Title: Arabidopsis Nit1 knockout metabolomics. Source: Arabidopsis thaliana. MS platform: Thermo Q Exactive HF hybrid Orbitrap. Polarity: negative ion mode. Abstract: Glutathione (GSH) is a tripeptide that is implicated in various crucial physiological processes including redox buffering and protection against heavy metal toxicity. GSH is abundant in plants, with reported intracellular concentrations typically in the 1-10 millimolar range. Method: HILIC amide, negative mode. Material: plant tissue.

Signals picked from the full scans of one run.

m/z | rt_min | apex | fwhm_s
92.024 | 1.03 | 5.0e5 | 3
273.004 | 1.03 | 4.8e5 | 1
279.164 | 1.03 | 3.8e5 | 2
270.027 | 1.03 | 3.0e5 | 2
120.019 | 1.03 | 2.9e5 | 3
108.019 | 1.03 | 2.9e5 | 2
95.024 | 1.03 | 2.2e6 | 1
106.040 | 1.03 | 1.3e6 | 1
309.175 | 1.03 | 8.2e5 | 2
220.814 | 1.03 | 4.5e5 | 1
218.817 | 1.03 | 4.3e5 | 1
69.008 | 1.03 | 2.9e5 | 2
155.873 | 1.03 | 2.9e5 | 2
272.006 | 1.04 | 3.8e6 | 2
264.830 | 1.04 | 2.6e6 | 1
266.827 | 1.04 | 1.1e6 | 1
98.024 | 1.04 | 8.5e5 | 3
112.936 | 1.04 | 6.6e5 | 1
241.824 | 1.04 | 6.2e5 | 1
111.928 | 1.04 | 5.7e5 | 2
194.013 | 1.04 | 2.6e5 | 2
353.013 | 1.05 | 9.7e5 | 2
92.024 | 1.05 | 6.4e5 | 3
257.093 | 1.05 | 3.6e5 | 2
79.956 | 1.05 | 2.8e5 | 2
178.880 | 1.06 | 3.1e6 | 4
158.900 | 1.06 | 1.6e6 | 2
158.924 | 1.06 | 1.2e6 | 2
200.881 | 1.06 | 1.2e6 | 3
227.865 | 1.06 | 5.1e5 | 3
228.864 | 1.06 | 4.0e5 | 2
381.232 | 1.06 | 3.6e5 | 2
244.909 | 1.06 | 3.3e5 | 3
142.952 | 1.06 | 3.2e5 | 3
121.028 | 1.06 | 2.2e6 | 2
285.841 | 1.06 | 1.2e6 | 2
138.940 | 1.06 | 1.1e6 | 2
201.876 | 1.06 | 8.0e5 | 3
155.906 | 1.06 | 7.3e5 | 3
197.886 | 1.06 | 5.2e5 | 3
154.914 | 1.06 | 3.8e5 | 2
162.982 | 1.07 | 7.9e5 | 2
118.991 | 1.07 | 7.5e5 | 2
307.922 | 1.08 | 1.9e6 | 2
353.201 | 1.08 | 3.9e5 | 2
248.859 | 1.08 | 3.0e5 | 2
241.861 | 1.08 | 2.9e5 | 3
264.830 | 1.09 | 3.4e6 | 2
61.987 | 1.09 | 3.0e6 | 2
266.827 | 1.09 | 1.3e6 | 2
241.824 | 1.09 | 1.3e6 | 2
206.854 | 1.09 | 1.3e6 | 4
243.820 | 1.09 | 9.1e5 | 2
208.851 | 1.09 | 4.2e5 | 3
186.903 | 1.09 | 4.2e5 | 3
142.913 | 1.09 | 3.6e5 | 3
324.841 | 1.09 | 3.0e5 | 1
339.266 | 1.09 | 3.0e6 | 3
299.035 | 1.09 | 1.5e6 | 2
220.814 | 1.09 | 8.8e5 | 3
218.817 | 1.09 | 8.6e5 | 3
176.874 | 1.09 | 8.3e5 | 3
183.848 | 1.09 | 7.2e5 | 3
280.826 | 1.09 | 5.4e5 | 3
160.904 | 1.09 | 5.4e5 | 2
301.835 | 1.09 | 5.4e5 | 2
185.845 | 1.09 | 4.6e5 | 3
222.811 | 1.09 | 2.9e5 | 3
178.871 | 1.09 | 2.8e5 | 3
303.832 | 1.09 | 2.7e5 | 2
107.024 | 1.10 | 1.4e6 | 2
278.829 | 1.10 | 8.2e5 | 3
101.933 | 1.10 | 7.7e5 | 3
402.261 | 1.10 | 7.0e5 | 2
375.242 | 1.10 | 4.6e5 | 2
128.034 | 1.11 | 2.1e6 | 7
387.052 | 1.11 | 1.8e6 | 2
116.927 | 1.11 | 1.5e6 | 7
119.906 | 1.11 | 3.7e5 | 2
173.926 | 1.11 | 3.6e5 | 3
163.897 | 1.11 | 3.6e5 | 2
226.996 | 1.11 | 3.6e5 | 3
155.873 | 1.11 | 3.4e5 | 4
98.938 | 1.11 | 3.2e5 | 7
152.017 | 1.11 | 2.5e5 | 2
255.822 | 1.12 | 1.6e6 | 3
257.819 | 1.12 | 1.5e6 | 3
267.161 | 1.12 | 1.2e6 | 2
101.023 | 1.12 | 8.2e5 | 2
160.841 | 1.12 | 7.0e5 | 4
259.816 | 1.12 | 5.4e5 | 3
213.040 | 1.12 | 4.5e5 | 2
397.227 | 1.12 | 3.7e5 | 2
137.897 | 1.12 | 3.5e5 | 3
115.920 | 1.13 | 1.5e6 | 9
106.040 | 1.13 | 4.0e5 | 2
120.056 | 1.13 | 2.8e5 | 2
311.169 | 1.14 | 8.5e5 | 3
92.024 | 1.14 | 3.2e5 | 2
271.228 | 1.14 | 2.8e5 | 2
139.039 | 1.14 | 2.6e5 | 2
146.996 | 1.14 | 4.1e5 | 2
174.015 | 1.14 | 2.7e5 | 2
119.946 | 1.14 | 2.7e5 | 5
162.902 | 1.15 | 7.4e5 | 2
164.899 | 1.15 | 4.8e5 | 2
277.145 | 1.15 | 3.7e5 | 2
173.008 | 1.16 | 3.3e6 | 2
235.997 | 1.16 | 3.2e6 | 2
117.018 | 1.16 | 2.9e6 | 2
200.020 | 1.16 | 1.8e6 | 2
72.992 | 1.16 | 1.5e6 | 2
99.008 | 1.16 | 8.4e5 | 2
115.003 | 1.16 | 6.4e5 | 2
259.003 | 1.16 | 5.8e5 | 2
145.013 | 1.16 | 4.0e5 | 2
89.023 | 1.16 | 3.4e5 | 5
154.998 | 1.16 | 3.1e5 | 2
103.003 | 1.16 | 3.0e5 | 3
100.003 | 1.16 | 2.6e5 | 2
138.019 | 1.17 | 2.5e6 | 2
195.810 | 1.17 | 1.3e6 | 7
258.044 | 1.17 | 5.1e5 | 2
155.865 | 1.17 | 2.5e5 | 9
217.101 | 1.17 | 2.5e5 | 2
197.808 | 1.18 | 1.6e6 | 7
153.868 | 1.18 | 3.3e5 | 7
208.969 | 1.18 | 1.8e6 | 2
108.019 | 1.18 | 1.1e6 | 1
419.067 | 1.18 | 4.8e5 | 2
186.040 | 1.18 | 4.3e5 | 2
129.055 | 1.18 | 3.9e5 | 2
132.867 | 1.18 | 3.7e5 | 6
189.857 | 1.18 | 3.1e5 | 2
101.933 | 1.19 | 6.4e5 | 8
187.860 | 1.19 | 5.1e5 | 3
370.070 | 1.20 | 4.0e5 | 1
334.094 | 1.21 | 7.0e5 | 3
252.778 | 1.21 | 3.7e5 | 1
270.208 | 1.21 | 3.0e5 | 2
171.066 | 1.21 | 2.9e5 | 2
327.933 | 1.21 | 9.6e5 | 2
563.554 | 1.22 | 3.8e6 | 2
276.799 | 1.22 | 3.5e6 | 2
337.740 | 1.22 | 3.3e6 | 2
438.650 | 1.22 | 1.9e6 | 2
531.630 | 1.22 | 1.7e6 | 2
471.618 | 1.22 | 1.4e6 | 2
245.804 | 1.22 | 1.2e6 | 3
318.738 | 1.22 | 1.1e6 | 3
255.833 | 1.22 | 1.0e6 | 2
440.645 | 1.22 | 7.8e5 | 2
227.830 | 1.22 | 7.6e5 | 2
253.810 | 1.22 | 7.2e5 | 3
292.774 | 1.22 | 6.3e5 | 2
313.839 | 1.22 | 5.3e5 | 2
224.836 | 1.22 | 4.7e5 | 2
448.650 | 1.22 | 4.2e5 | 2
327.907 | 1.22 | 4.1e5 | 2
318.932 | 1.22 | 3.9e5 | 3
473.615 | 1.22 | 3.6e5 | 2
229.834 | 1.22 | 3.5e5 | 2
247.802 | 1.22 | 3.5e5 | 3
561.559 | 1.22 | 3.1e5 | 2
316.739 | 1.23 | 2.4e6 | 3
344.714 | 1.23 | 1.3e6 | 3
439.694 | 1.23 | 7.0e5 | 2
213.964 | 1.23 | 5.9e5 | 2
198.004 | 1.23 | 4.9e5 | 2
346.711 | 1.23 | 3.7e5 | 2
441.691 | 1.23 | 2.6e5 | 2
347.758 | 1.24 | 5.8e5 | 2
379.683 | 1.24 | 5.6e5 | 3
349.755 | 1.24 | 4.5e5 | 2
163.897 | 1.24 | 4.2e5 | 1
119.906 | 1.24 | 4.0e5 | 1
381.680 | 1.24 | 3.4e5 | 3
139.003 | 1.24 | 3.4e5 | 1
101.023 | 1.24 | 3.6e6 | 1
293.071 | 1.24 | 7.2e5 | 1
240.997 | 1.24 | 6.3e5 | 2
252.778 | 1.24 | 6.2e5 | 2
287.747 | 1.24 | 5.1e5 | 3
289.744 | 1.24 | 3.9e5 | 4
251.096 | 1.25 | 2.6e5 | 2
101.023 | 1.26 | 2.6e6 | 5
241.995 | 1.26 | 2.3e6 | 2
215.019 | 1.26 | 1.3e6 | 2
248.960 | 1.26 | 1.3e6 | 2
212.911 | 1.26 | 7.9e5 | 1
329.013 | 1.26 | 7.4e5 | 2
177.040 | 1.26 | 6.8e5 | 2
261.025 | 1.26 | 5.9e5 | 2
187.024 | 1.26 | 3.6e5 | 3
299.919 | 1.26 | 3.1e5 | 2
314.013 | 1.26 | 2.8e5 | 2
96.008 | 1.26 | 2.8e5 | 2
495.076 | 1.27 | 2.0e6 | 2
185.035 | 1.27 | 7.1e5 | 2
115.039 | 1.27 | 6.5e5 | 2
291.091 | 1.27 | 5.1e5 | 2
819.528 | 1.27 | 4.2e5 | 2
61.987 | 1.27 | 3.3e6 | 3
381.083 | 1.27 | 2.0e6 | 2
127.039 | 1.27 | 6.2e5 | 3
508.996 | 1.27 | 5.8e5 | 2
99.008 | 1.27 | 5.1e5 | 1
198.040 | 1.27 | 3.4e5 | 2
165.022 | 1.27 | 3.3e5 | 2
139.039 | 1.28 | 3.7e6 | 2
208.986 | 1.28 | 3.6e6 | 2
236.005 | 1.28 | 1.9e6 | 2
417.060 | 1.28 | 1.4e6 | 2
300.922 | 1.28 | 1.2e6 | 2
210.983 | 1.28 | 1.1e6 | 2
173.008 | 1.28 | 8.9e5 | 2
169.014 | 1.28 | 6.0e5 | 2
68.013 | 1.28 | 5.5e5 | 2
133.991 | 1.28 | 5.4e5 | 2
215.129 | 1.28 | 5.2e5 | 2
111.008 | 1.28 | 4.8e5 | 3
169.050 | 1.28 | 4.5e5 | 2
85.028 | 1.28 | 3.6e5 | 2
224.803 | 1.28 | 3.1e5 | 7
71.013 | 1.28 | 2.6e5 | 2
129.018 | 1.29 | 2.3e6 | 2
791.497 | 1.29 | 2.1e6 | 2
197.807 | 1.29 | 1.9e6 | 6
151.039 | 1.29 | 1.5e6 | 2
144.923 | 1.29 | 1.4e6 | 5
195.810 | 1.29 | 1.3e6 | 6
221.045 | 1.29 | 9.7e5 | 2
122.035 | 1.29 | 9.5e5 | 1
178.000 | 1.29 | 6.5e5 | 2
101.933 | 1.29 | 5.7e5 | 6
229.035 | 1.29 | 5.2e5 | 2
124.039 | 1.29 | 3.2e5 | 2
781.468 | 1.29 | 3.1e5 | 2
180.015 | 1.31 | 1.1e6 | 2
154.998 | 1.31 | 7.5e5 | 2
277.075 | 1.31 | 7.1e5 | 2
282.067 | 1.31 | 6.4e5 | 2
185.009 | 1.31 | 5.6e5 | 5
236.096 | 1.31 | 5.4e5 | 2
157.050 | 1.31 | 4.5e5 | 2
179.038 | 1.31 | 3.2e5 | 2
127.039 | 1.31 | 3.0e5 | 3
187.860 | 1.31 | 3.0e5 | 6
171.066 | 1.31 | 2.6e5 | 2
128.982 | 1.31 | 1.7e6 | 2
224.953 | 1.31 | 1.5e6 | 2
93.033 | 1.31 | 1.2e6 | 2
209.990 | 1.31 | 7.6e5 | 2
252.901 | 1.31 | 7.2e5 | 2
255.822 | 1.31 | 6.5e5 | 3
257.819 | 1.31 | 6.2e5 | 3
181.014 | 1.31 | 3.1e5 | 5
228.160 | 1.32 | 9.6e5 | 2
201.113 | 1.32 | 4.8e5 | 2
165.999 | 1.32 | 3.8e5 | 2
152.034 | 1.32 | 2.8e5 | 2
126.952 | 1.33 | 1.9e6 | 2
225.113 | 1.33 | 1.6e6 | 2
495.076 | 1.33 | 1.3e6 | 2
508.996 | 1.33 | 4.1e5 | 2
321.062 | 1.33 | 2.5e5 | 3
381.083 | 1.34 | 3.8e6 | 2
427.089 | 1.34 | 3.5e6 | 2
165.019 | 1.34 | 2.5e6 | 2
444.079 | 1.34 | 2.0e6 | 2
134.894 | 1.34 | 7.0e5 | 2
193.014 | 1.34 | 5.1e5 | 2
198.113 | 1.34 | 5.1e5 | 2
281.067 | 1.34 | 3.2e5 | 2
243.054 | 1.34 | 1.1e6 | 2
198.056 | 1.34 | 7.6e5 | 2
242.046 | 1.34 | 7.6e5 | 2
215.059 | 1.34 | 6.2e5 | 2
462.006 | 1.34 | 6.2e5 | 2
234.077 | 1.34 | 5.3e5 | 2
216.066 | 1.34 | 4.8e5 | 3
320.078 | 1.34 | 3.2e5 | 1
125.035 | 1.34 | 3.1e5 | 2
289.020 | 1.34 | 2.7e5 | 2
199.097 | 1.34 | 2.5e5 | 2
279.091 | 1.35 | 2.5e6 | 1
138.055 | 1.35 | 2.2e6 | 2
178.017 | 1.35 | 2.1e6 | 1
144.922 | 1.35 | 1.2e6 | 4
319.086 | 1.35 | 1.1e6 | 2
190.054 | 1.35 | 8.9e5 | 2
139.006 | 1.35 | 8.2e5 | 1
214.145 | 1.35 | 8.1e5 | 2
159.065 | 1.35 | 7.4e5 | 1
173.081 | 1.35 | 5.7e5 | 2
182.045 | 1.35 | 5.5e5 | 2
166.050 | 1.35 | 5.0e5 | 1
155.034 | 1.35 | 4.4e5 | 2
241.108 | 1.35 | 3.9e5 | 2
184.025 | 1.35 | 2.8e5 | 2
283.982 | 1.36 | 3.2e6 | 1
433.057 | 1.36 | 2.9e6 | 1
84.950 | 1.36 | 2.2e6 | 1
177.040 | 1.36 | 1.7e6 | 2
240.019 | 1.36 | 1.3e6 | 1
313.057 | 1.36 | 1.1e6 | 1
281.107 | 1.36 | 9.3e5 | 2
419.042 | 1.36 | 9.2e5 | 1
285.979 | 1.36 | 9.1e5 | 1
154.998 | 1.36 | 6.3e5 | 2
250.058 | 1.36 | 5.1e5 | 1
96.959 | 1.36 | 4.1e5 | 2
156.029 | 1.36 | 3.7e5 | 2
125.023 | 1.36 | 3.2e5 | 2
401.124 | 1.36 | 2.6e5 | 2
84.008 | 1.36 | 2.6e5 | 5
113.023 | 1.36 | 2.6e5 | 3
200.020 | 1.37 | 3.5e6 | 2
210.008 | 1.37 | 2.5e6 | 3
187.024 | 1.37 | 2.3e6 | 2
263.090 | 1.37 | 2.3e6 | 1
207.012 | 1.37 | 2.2e6 | 1
116.049 | 1.37 | 1.5e6 | 1
99.008 | 1.37 | 1.5e6 | 2
314.013 | 1.37 | 1.2e6 | 3
72.992 | 1.37 | 1.0e6 | 2
388.045 | 1.37 | 1.0e6 | 2
157.013 | 1.37 | 8.3e5 | 2
199.007 | 1.37 | 7.4e5 | 1
145.013 | 1.37 | 7.1e5 | 3
153.066 | 1.37 | 6.3e5 | 1
185.027 | 1.37 | 6.2e5 | 1
111.008 | 1.37 | 5.7e5 | 2
297.138 | 1.37 | 5.6e5 | 2
142.998 | 1.37 | 4.3e5 | 2
261.980 | 1.37 | 3.9e5 | 1
112.987 | 1.37 | 3.7e5 | 3
71.013 | 1.37 | 3.1e5 | 2
217.062 | 1.37 | 3.1e5 | 2
253.047 | 1.37 | 3.1e5 | 2
290.995 | 1.37 | 2.7e5 | 2
251.060 | 1.37 | 2.7e5 | 2
289.000 | 1.37 | 2.3e6 | 2
389.125 | 1.37 | 1.9e6 | 2
429.104 | 1.37 | 1.8e6 | 2
446.095 | 1.37 | 1.2e6 | 1
419.076 | 1.37 | 1.2e6 | 2
95.024 | 1.37 | 1.0e6 | 2
419.135 | 1.37 | 1.0e6 | 2
383.099 | 1.37 | 9.2e5 | 2
373.021 | 1.37 | 8.6e5 | 2
172.097 | 1.37 | 6.9e5 | 2
299.041 | 1.37 | 5.8e5 | 1
281.140 | 1.37 | 3.6e5 | 1
128.982 | 1.38 | 2.2e6 | 3
207.051 | 1.38 | 1.8e6 | 2
143.034 | 1.38 | 5.4e5 | 2
144.029 | 1.38 | 5.4e5 | 3
197.022 | 1.38 | 4.3e5 | 3
251.041 | 1.38 | 4.1e5 | 2
179.046 | 1.38 | 3.0e5 | 2
274.984 | 1.39 | 1.6e6 | 2
245.030 | 1.39 | 1.3e6 | 2
197.807 | 1.39 | 7.0e5 | 2
308.026 | 1.39 | 6.9e5 | 2
187.860 | 1.39 | 6.1e5 | 2
257.067 | 1.39 | 5.9e5 | 3
160.841 | 1.39 | 5.8e5 | 11
190.928 | 1.39 | 5.6e5 | 39
195.810 | 1.39 | 4.5e5 | 2
189.858 | 1.39 | 3.5e5 | 3
204.051 | 1.39 | 3.4e5 | 3
445.114 | 1.39 | 3.3e5 | 3
214.880 | 1.39 | 2.8e5 | 2
146.965 | 1.39 | 2.5e5 | 2
308.063 | 1.40 | 1.6e6 | 2
281.044 | 1.40 | 1.1e6 | 2
283.041 | 1.40 | 3.6e5 | 1
190.062 | 1.40 | 2.8e5 | 2
115.920 | 1.40 | 6.1e5 | 1
161.045 | 1.41 | 6.1e5 | 4
654.169 | 1.41 | 5.0e5 | 5
254.982 | 1.42 | 2.9e6 | 7
187.941 | 1.42 | 3.0e5 | 35
101.023 | 1.43 | 1.7e6 | 3
111.008 | 1.43 | 1.1e6 | 2
132.867 | 1.43 | 7.5e5 | 6
281.007 | 1.43 | 3.5e5 | 3
87.008 | 1.43 | 2.5e5 | 6
164.995 | 1.43 | 2.5e5 | 2
98.024 | 1.44 | 1.2e6 | 2
231.932 | 1.44 | 1.1e6 | 36
320.063 | 1.44 | 8.9e5 | 5
418.100 | 1.44 | 6.3e5 | 4
126.904 | 1.44 | 5.7e5 | 7
295.083 | 1.44 | 3.8e5 | 3
401.109 | 1.44 | 3.4e5 | 3
253.884 | 1.44 | 2.6e5 | 2
211.942 | 1.44 | 2.6e5 | 2
116.927 | 1.44 | 1.2e6 | 19
